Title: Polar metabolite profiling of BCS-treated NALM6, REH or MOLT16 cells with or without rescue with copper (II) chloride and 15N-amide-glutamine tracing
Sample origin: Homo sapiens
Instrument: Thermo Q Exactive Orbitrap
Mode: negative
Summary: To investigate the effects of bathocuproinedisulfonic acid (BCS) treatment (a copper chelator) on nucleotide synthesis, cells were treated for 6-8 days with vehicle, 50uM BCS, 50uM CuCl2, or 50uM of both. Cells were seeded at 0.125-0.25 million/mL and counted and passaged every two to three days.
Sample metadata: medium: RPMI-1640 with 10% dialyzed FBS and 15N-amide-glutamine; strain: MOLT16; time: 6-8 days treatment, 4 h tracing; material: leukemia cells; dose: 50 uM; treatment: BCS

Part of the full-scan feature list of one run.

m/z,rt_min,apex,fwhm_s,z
242.177,12.71,3.0e5,475,-
166.056,12.71,2.6e5,421,-
164.019,12.71,1.7e5,15,-
390.069,12.71,1.5e5,18,-
235.943,12.71,1.4e5,20,-
197.997,12.73,1.8e6,18,-
197.995,12.73,1.7e6,18,-
198.061,12.73,9.6e5,15,-
138.988,12.73,7.1e5,18,-
98.490,12.73,5.9e5,15,-
154.004,12.73,5.0e5,17,-
154.005,12.73,4.8e5,20,-
259.962,12.73,2.8e5,18,-
139.996,12.73,2.7e5,18,-
198.019,12.73,2.5e5,11,-
372.058,12.73,2.0e5,11,-
177.031,12.73,1.6e5,11,-
126.988,12.73,1.5e5,17,-
82.996,12.73,1.4e5,15,-
286.920,12.73,1.3e5,36,-
219.970,12.76,1.1e6,17,1
107.993,12.76,5.5e5,15,-
125.008,12.76,3.7e5,14,-
98.025,12.76,2.3e5,379,-
330.048,12.76,2.3e5,15,-
440.946,12.76,2.3e5,12,1
111.996,12.76,2.1e5,12,-
171.141,12.76,1.8e5,95,-
98.967,12.76,1.6e5,401,-
151.995,12.78,9.3e5,15,-
135.988,12.78,8.6e5,17,-
418.964,12.78,8.5e5,13,1
461.059,12.78,8.4e5,15,-
136.996,12.78,7.9e5,17,-
168.985,12.78,7.2e5,17,-
197.969,12.78,2.9e5,11,-
219.052,12.78,1.4e5,9,-
96.004,12.78,1.4e5,14,-
154.049,12.81,2.9e5,15,-
251.042,12.81,2.9e5,7,-
